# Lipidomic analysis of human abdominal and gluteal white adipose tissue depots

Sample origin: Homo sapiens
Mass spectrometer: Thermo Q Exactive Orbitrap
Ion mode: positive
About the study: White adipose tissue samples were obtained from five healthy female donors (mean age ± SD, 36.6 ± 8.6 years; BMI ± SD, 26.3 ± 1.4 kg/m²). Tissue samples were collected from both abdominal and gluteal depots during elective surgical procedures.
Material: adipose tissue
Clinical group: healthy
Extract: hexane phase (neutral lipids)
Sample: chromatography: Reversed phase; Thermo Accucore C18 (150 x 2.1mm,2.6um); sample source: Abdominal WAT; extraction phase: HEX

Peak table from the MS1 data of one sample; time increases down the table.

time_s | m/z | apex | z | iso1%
1092 | 873.743 | 4.1e5 | - | -
1092 | 313.237 | 2.3e5 | - | -
1095 | 951.741 | 9.9e5 | 1 | 61
1095 | 937.829 | 6.1e5 | - | -
1095 | 904.834 | 2.3e5 | - | -
1095 | 700.256 | 1.9e5 | - | -
1095 | 304.155 | 1.6e5 | - | -
1098 | 1068.351 | 1.6e6 | - | -
1098 | 1070.351 | 1.3e6 | - | -
1098 | 884.733 | 9.4e5 | 1 | 67
1098 | 932.774 | 9.0e5 | 1 | 70
1098 | 834.753 | 7.1e5 | - | -
1098 | 849.772 | 6.9e5 | - | -
1098 | 868.804 | 5.6e5 | 1 | 68
1098 | 882.645 | 5.5e5 | - | -
1098 | 881.633 | 4.7e5 | - | -
1098 | 271.227 | 2.3e5 | - | -
1100 | 792.611 | 1.5e6 | - | -
1100 | 932.829 | 1.4e6 | 1 | 58
1100 | 775.684 | 8.2e5 | 1 | 65
1100 | 603.535 | 8.0e5 | 1 | 44
1100 | 883.643 | 5.0e5 | - | -
1100 | 488.483 | 4.9e5 | - | -
1103 | 917.681 | 1.4e6 | - | -
1103 | 855.726 | 1.3e6 | - | -
1106 | 818.850 | 8.7e5 | - | -
1106 | 908.654 | 6.4e5 | - | -
1106 | 474.307 | 4.5e5 | - | -
1108 | 601.521 | 1.6e6 | 1 | 39
1108 | 801.695 | 1.3e6 | - | -
1108 | 573.488 | 1.3e6 | 1 | 54
1108 | 749.666 | 1.2e6 | - | -
1108 | 996.801 | 6.5e5 | - | -
1108 | 312.363 | 5.9e5 | - | -
1111 | 819.483 | 5.2e5 | - | -
1113 | 810.719 | 9.6e5 | - | -
1113 | 902.818 | 5.6e5 | - | -
1113 | 849.758 | 5.4e5 | - | -
1113 | 447.279 | 3.3e5 | - | -
1116 | 761.605 | 1.0e6 | - | -
1116 | 798.705 | 4.0e5 | - | -
1116 | 263.237 | 3.9e5 | - | -
1119 | 599.504 | 1.0e6 | - | -
1121 | 446.276 | 1.2e6 | - | -
1121 | 551.503 | 8.5e5 | - | -
1121 | 545.458 | 8.4e5 | 1 | 47
1121 | 604.581 | 7.7e5 | - | -
1121 | 880.794 | 6.0e5 | - | -
1121 | 851.793 | 5.2e5 | - | -
1121 | 419.247 | 4.3e5 | - | -
1124 | 914.782 | 1.2e6 | 1 | 70
1124 | 879.744 | 8.7e5 | - | -
1124 | 517.430 | 5.6e5 | - | -
1124 | 765.683 | 3.9e5 | - | -
1124 | 556.443 | 3.2e5 | - | -
1124 | 613.561 | 3.0e5 | - | -
1126 | 827.710 | 1.1e6 | - | -
1126 | 852.702 | 9.7e5 | - | -
1129 | 915.681 | 8.7e5 | 1 | 80
1129 | 897.657 | 7.9e5 | - | -
1129 | 680.479 | 5.8e5 | - | -
1129 | 638.574 | 4.1e5 | - | -
1129 | 328.249 | 2.8e5 | - | -
1132 | 802.766 | 6.6e5 | - | -
1132 | 967.719 | 5.1e5 | - | -
1132 | 861.694 | 3.8e5 | - | -
1132 | 420.333 | 3.3e5 | - | -
1132 | 698.256 | 3.0e5 | - | -
1132 | 305.304 | 2.9e5 | - | -
1132 | 610.540 | 2.7e5 | - | -
1132 | 341.305 | 2.7e5 | - | -
1134 | 853.732 | 9.4e5 | - | -
1134 | 960.686 | 4.9e5 | - | -
1134 | 286.238 | 4.5e5 | - | -
1134 | 597.488 | 3.9e5 | - | -
1134 | 728.517 | 3.7e5 | - | -
1137 | 870.642 | 1.3e6 | - | -
1137 | 944.702 | 1.2e6 | - | -
1137 | 807.807 | 4.0e5 | - | -
1137 | 283.263 | 2.6e5 | - | -
1137 | 281.248 | 2.5e5 | - | -
1140 | 832.823 | 8.5e5 | - | -
1140 | 889.672 | 7.3e5 | - | -
1140 | 1143.367 | 6.0e5 | - | -
1140 | 913.727 | 5.1e5 | - | -
1140 | 507.442 | 4.9e5 | - | -
1140 | 563.504 | 3.8e5 | - | -
1140 | 724.686 | 3.6e5 | - | -
1140 | 626.537 | 3.4e5 | - | -
1140 | 300.290 | 3.1e5 | - | -
1140 | 273.168 | 3.1e5 | - | -
1140 | 681.486 | 1.9e5 | - | -
1142 | 801.641 | 1.2e6 | 1 | 73
1142 | 535.473 | 5.2e5 | - | -
1142 | 413.267 | 3.4e5 | - | -
1142 | 251.201 | 3.2e5 | - | -
1142 | 600.520 | 2.7e5 | - | -
1142 | 540.447 | 2.7e5 | - | -
1142 | 610.185 | 2.5e5 | - | -
1142 | 654.570 | 2.1e5 | - | -
